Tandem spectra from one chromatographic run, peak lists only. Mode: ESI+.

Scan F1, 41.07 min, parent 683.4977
373.2077:100 371.1917:33 367.2508:25 349.2405:22 399.2061:17 391.2183:15 348.9901:10 95.0861:8 374.2108:8 397.2061:8 291.2684:7 366.7779:4 83.0862:4 59.0499:4

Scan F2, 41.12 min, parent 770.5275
770.5283:100 699.4908:25 184.0733:23 475.3141:6 546.3513:6 560.3293:6 429.3103:4 700.4966:3 348.2148:3 502.3649:2 489.2950:2 67.0073:1 653.4838:1 292.1636:1

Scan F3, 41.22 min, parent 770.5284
184.0732:100 770.5287:79 699.4938:16 86.0969:8

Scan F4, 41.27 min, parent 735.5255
399.2228:100 381.2126:33 397.2078:13 184.0735:10 400.2277:7 59.0498:6 90.9773:6

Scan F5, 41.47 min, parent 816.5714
816.5718:100 184.0732:98 564.3624:69 493.3245:31 399.2223:15 475.3122:10 565.3637:5 185.0778:4

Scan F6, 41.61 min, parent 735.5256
399.2236:100 381.2126:39 184.0734:21 397.2077:13 59.0498:12 400.2259:10 90.9767:9 335.2947:4

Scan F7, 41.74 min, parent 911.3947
583.3966:100 584.3999:43 350.9865:11 585.3998:9 576.7954:6 577.2946:5

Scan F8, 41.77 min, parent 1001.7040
441.2972:100 583.3959:89 584.3989:14 442.3010:8 579.2933:4 579.7896:4

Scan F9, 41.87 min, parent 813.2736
324.8875:100 184.0733:67 306.8764:59 322.8893:23 312.8872:21 294.8762:17 323.8910:17 262.8867:15 304.8776:15 66.8860:12 583.3968:11 305.8805:10 336.8889:9 354.9004:8 629.4719:8 292.8792:6 86.0969:5

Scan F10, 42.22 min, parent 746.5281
746.5281:100 675.4911:19 520.3356:6 562.3463:5 676.4944:4 449.2968:3 184.0735:3 403.2924:3 350.2313:1 491.3086:1 476.3463:1 629.4885:1 292.1639:1 657.4776:1 718.5335:1

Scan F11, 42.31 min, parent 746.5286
746.5282:100 184.0732:22 675.4905:21 520.3375:5 59.0498:4 66.9498:4 449.2993:4 562.3491:3 676.4920:3 403.2928:2 66.9537:1 350.2318:1 90.9771:1 629.4854:1

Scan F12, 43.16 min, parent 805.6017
805.6006:100 184.0729:29 59.0499:6 90.9772:5 349.2218:3 293.7126:3 541.3586:3 259.8441:3 393.1324:2 189.1859:2 99.9073:2 65.0679:2

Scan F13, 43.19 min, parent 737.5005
737.5025:100 184.0737:8 90.9772:4 59.0499:3 725.4445:2 171.9139:2 81.0070:2

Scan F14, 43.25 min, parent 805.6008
805.6003:100 184.0730:37 90.9771:7 59.0500:5 86.0968:3

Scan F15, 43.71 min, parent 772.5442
772.5435:100 184.0732:25 701.5064:21 546.3515:4 702.5117:4 562.3424:3 475.3172:3 59.0499:3 429.3092:2 520.3372:2 350.2304:2 588.3659:2

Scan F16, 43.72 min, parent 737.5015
737.5020:100 90.9771:10 184.0741:8 59.0499:4 80.9487:3 381.0761:2 367.7112:2 66.0330:2 162.8595:2 117.0671:2

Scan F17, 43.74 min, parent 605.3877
605.3861:100 90.9767:3 59.0498:3 227.1555:1 322.8968:1

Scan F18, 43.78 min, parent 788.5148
184.0734:100 788.5175:34 59.0498:7 90.9771:6 185.0766:5

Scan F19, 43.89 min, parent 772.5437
772.5440:100 701.5068:24 546.3519:7 184.0733:6 562.3454:6 475.3136:4 429.3096:3 350.2304:3 702.5107:3 502.3629:2 683.4964:1 491.3103:1 292.1628:1

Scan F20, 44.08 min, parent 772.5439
772.5441:100 184.0733:28 701.5067:21 548.3657:6 560.3319:5 477.3296:5 702.5065:5 59.0499:3 348.2151:2 292.1631:2 431.3254:2 504.3792:2

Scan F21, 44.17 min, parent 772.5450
772.5442:100 184.0733:89 701.5047:20 560.3347:6 477.3328:6 548.3682:6

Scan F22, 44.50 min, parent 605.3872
605.3875:100 90.9770:9 451.1601:2 80.9482:2

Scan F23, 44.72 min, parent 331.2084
331.2088:100 269.2666:85 302.8667:26 258.8770:21 98.9846:15 268.2633:12 270.2697:12 284.8562:6

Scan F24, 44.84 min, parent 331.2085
331.2086:100 269.2665:83 302.8667:26 258.8769:22 98.9845:16 270.2697:13 268.2632:13 284.8557:7 240.8661:5

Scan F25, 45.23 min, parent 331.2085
331.2088:100 269.2667:80 302.8667:25 258.8770:21 98.9846:17 268.2634:12 270.2698:12 284.8562:6 240.8666:4

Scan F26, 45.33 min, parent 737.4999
737.5039:100 90.9771:6 184.0733:5 59.0499:3 276.8040:3 89.0600:3 582.8298:3 304.0852:3 620.2373:3 560.0645:3 75.9229:2 119.0880:2 93.9453:2

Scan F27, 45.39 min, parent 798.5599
798.5594:100 727.5223:22 184.0732:16 546.3499:6 588.3618:5 475.3157:5 728.5247:5 429.3065:4 376.2454:3 517.3217:2 502.3624:2 292.1630:1 681.5154:1

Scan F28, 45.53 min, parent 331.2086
331.2088:100 269.2667:82 302.8668:29 258.8771:23 98.9845:17 270.2698:14 268.2632:13 284.8558:8 240.8660:5

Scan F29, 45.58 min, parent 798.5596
798.5598:100 184.0733:32 727.5225:23 546.3483:6 588.3626:5 728.5242:4 475.3157:3 429.3107:3 376.2474:3 86.0971:3 517.3267:3

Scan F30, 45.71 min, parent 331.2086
331.2087:100 269.2666:89 302.8667:24 258.8769:22 98.9845:18 270.2696:13 268.2630:13 284.8556:6 240.8661:4

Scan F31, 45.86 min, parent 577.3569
577.3506:100 272.8735:9 497.2825:8 90.9772:7 505.3345:3 59.0500:3 218.9025:2 290.2444:2 355.0700:2 67.0550:2 80.9483:2 89.0607:2 150.8324:2 531.2356:2 302.8669:2 391.3228:2 133.0849:2 54.9295:2

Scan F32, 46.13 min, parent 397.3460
227.1793:100 109.1014:99 379.3355:90 397.3451:77 95.0859:56 215.1793:52 245.1899:47 201.1636:46 69.0705:45 81.0704:42 311.2369:38 123.1171:33 111.1171:33 381.3144:32 121.1012:32 173.1322:30 229.1952:28 161.1323:26 271.2419:26 241.1952:25 147.1169:24 135.1166:23

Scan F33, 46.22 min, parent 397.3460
227.1794:100 109.1015:96 379.3355:90 397.3451:81 95.0859:60 215.1793:52 69.0706:46 201.1638:45 245.1898:43 81.0705:40 311.2367:38 121.1013:32 111.1171:31 381.3149:30 271.2421:28 123.1169:28 161.1324:26 241.1950:26 229.1954:24 173.1326:24 147.1166:23 145.1010:22

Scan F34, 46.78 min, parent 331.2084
331.2087:100 269.2666:87 302.8668:27 258.8770:21 98.9845:19 268.2633:13 270.2697:12 284.8561:7 240.8659:4

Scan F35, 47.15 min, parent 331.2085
331.2087:100 269.2665:84 302.8666:24 258.8770:22 98.9845:16 270.2697:14 268.2632:12 284.8556:6

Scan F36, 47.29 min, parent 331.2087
331.2088:100 269.2666:90 302.8667:26 258.8770:22 98.9846:19 268.2633:15 270.2697:13 284.8563:7 240.8658:4

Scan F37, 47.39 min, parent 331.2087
331.2088:100 269.2667:80 302.8669:26 258.8770:21 98.9846:16 268.2635:13 270.2697:12 284.8560:6 240.8667:4

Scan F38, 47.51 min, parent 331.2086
331.2087:100 269.2666:81 302.8667:26 258.8771:20 98.9846:17 270.2697:12 268.2633:11 284.8560:7 240.8660:3

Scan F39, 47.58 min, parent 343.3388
282.2429:100 93.0356:44 91.0565:35 105.0719:17 77.0410:16 75.0254:12 282.2782:9 73.0461:8 333.2486:8 270.8771:8 274.8722:8 97.1001:7 119.0872:7 79.0202:7 283.2464:7 208.8764:6 243.0840:6 93.0422:6 329.3233:5 133.1042:5 71.0849:5 57.0696:5

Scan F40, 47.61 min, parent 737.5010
737.5024:100 90.9773:7 184.0730:4 59.0499:3 401.2340:2 133.1604:2 483.1351:2 375.0924:2 129.1723:2 82.8814:2

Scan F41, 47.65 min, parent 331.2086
331.2086:100 269.2666:86 302.8668:28 258.8770:25 98.9845:18 268.2634:13 270.2697:13 284.8564:7 240.8663:4

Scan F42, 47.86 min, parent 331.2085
331.2090:100 269.2668:82 302.8668:26 258.8772:21 98.9846:17 268.2635:14 270.2698:12 284.8559:7 240.8665:4

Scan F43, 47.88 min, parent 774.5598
774.5591:100 703.5220:19 184.0732:6 548.3663:6 562.3461:5 477.3309:4 704.5236:4 350.2285:2 431.3235:2 504.3776:2 491.3066:2 66.9497:2 59.0499:1 292.1645:1 685.5100:1 657.5164:1 563.3514:1 746.5714:1

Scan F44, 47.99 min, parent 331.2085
331.2086:100 269.2666:84 302.8667:24 258.8770:21 98.9845:19 268.2633:13 270.2698:12 284.8562:7 240.8666:4

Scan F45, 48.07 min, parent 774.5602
774.5603:100 184.0734:77 703.5253:22 59.0500:14 101.0603:8 90.9775:6 185.0768:4

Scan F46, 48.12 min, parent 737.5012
737.5069:100 90.9772:4 59.0498:3 689.4296:2 299.0849:2 573.1638:2 184.0733:2 242.9737:2 64.0126:2

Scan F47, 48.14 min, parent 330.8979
269.2667:100 302.8668:22 258.8770:19 98.9845:15 268.2633:14 270.2699:9 284.8563:6

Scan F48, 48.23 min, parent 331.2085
331.2087:100 269.2666:88 302.8668:25 258.8769:22 98.9845:17 268.2632:14 270.2697:13 284.8561:7 240.8663:4

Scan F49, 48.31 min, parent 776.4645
312.1662:100 184.0734:27 566.3918:24 342.1762:20 248.2379:18 360.1889:17 596.4023:14 331.1614:11 578.3918:9 231.2113:7 567.3930:6

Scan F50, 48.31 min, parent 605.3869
605.3858:100 90.9769:6 95.0859:1 166.9352:1 153.0183:1 98.0990:1

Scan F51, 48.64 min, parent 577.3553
577.3528:100 67.0648:11 497.2751:7 300.8669:5 90.9768:5 505.3298:3 487.3197:2 453.2508:2 272.8710:2 396.9027:2 519.3075:2 307.0152:1 125.0136:1 531.2384:1 255.8940:1 118.9838:1 235.0249:1 173.9515:1 75.9378:1 183.8319:1 192.8826:1

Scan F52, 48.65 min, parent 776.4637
312.1666:100 184.0733:42 566.3889:27 248.2375:21 360.1885:17 596.4006:16 342.1780:15 331.1619:12 578.3956:6 312.2009:5 324.1672:4 231.2104:4

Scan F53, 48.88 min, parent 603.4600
603.4589:100 291.1940:14 293.2096:12 338.2537:9 90.9773:5 80.9483:3 347.2202:3 339.2561:3 349.2343:3 59.0499:3 262.2556:3 483.3629:3 455.2552:2 232.8535:2 248.8835:2 227.1491:2 298.3220:2

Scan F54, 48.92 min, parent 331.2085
331.2087:100 269.2666:84 302.8667:25 258.8769:21 98.9845:18 270.2698:13 268.2632:12 284.8559:8 240.8660:4

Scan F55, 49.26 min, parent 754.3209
358.1712:100 360.1689:78 362.1684:72 184.0730:31 361.1703:28 359.1747:26 90.9770:11 316.1632:10 314.1637:7 312.1657:6 678.3035:5

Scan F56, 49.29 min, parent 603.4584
603.4601:100 338.2538:16 291.1936:16 90.9770:13 339.2557:9 80.9485:4 483.3668:4 364.7805:4 527.4528:3 526.4435:3 262.2527:3 366.7812:3 347.2222:3 69.0707:3 293.2078:3 408.7115:3 542.0299:3 65.8946:2 162.9512:2

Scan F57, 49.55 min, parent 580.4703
580.4693:100 90.9771:6 89.0603:5 139.0154:4 266.8672:3 191.0693:3 95.1004:3 133.0867:3 554.7691:3 98.9328:3

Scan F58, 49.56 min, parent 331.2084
331.2088:100 269.2668:87 302.8669:27 258.8772:22 98.9846:20 268.2635:13 270.2698:12 284.8561:6 240.8661:4

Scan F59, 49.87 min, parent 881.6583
453.3333:100 451.3175:59 452.3218:24 467.3069:17 435.3263:15 450.3044:12 469.3248:12 454.3391:12 449.3017:11 468.3112:11 517.3179:9 184.0732:8 298.1544:8

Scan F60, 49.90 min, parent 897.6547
453.3332:100 451.3177:55 467.3092:25 449.3027:24 452.3216:21 469.3282:12 454.3373:11 450.3062:11 298.1535:10 468.3104:9 179.1042:9 213.0884:5

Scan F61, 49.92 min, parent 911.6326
449.3026:100 467.3089:87 298.1535:41 179.1040:36 465.2966:35 451.3175:28 450.3078:19 213.0883:16 911.6337:14 483.3016:14 466.3011:12 468.3154:7 324.2059:7 577.2951:7 577.7958:7 481.2937:6 353.2071:6 435.2816:5

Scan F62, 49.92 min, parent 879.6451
451.3178:100 449.3020:53 467.3072:39 435.3239:35 450.3061:15 298.1527:12 452.3227:11 453.3347:11 517.3213:9 184.0735:7 213.0890:6 583.2603:5

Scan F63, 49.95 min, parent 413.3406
395.3302:100 273.2210:95 109.1015:71 413.3391:58 95.0859:57 161.0959:49 377.3198:46 119.0857:42 123.1169:39 121.1013:36 69.0705:36 111.0807:35 135.1167:35 147.1166:28 81.0703:28 133.1012:26 171.1163:24 107.0857:24 287.2362:22 149.1324:19 173.1322:18 137.0962:18

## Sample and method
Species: Bathymodiolus azoricus
Instrument: Q Exactive
Preparation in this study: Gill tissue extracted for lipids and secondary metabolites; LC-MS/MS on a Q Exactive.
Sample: material: gill tissue
Study: Bathymodiolus comp
Keywords: metabolomics
Repository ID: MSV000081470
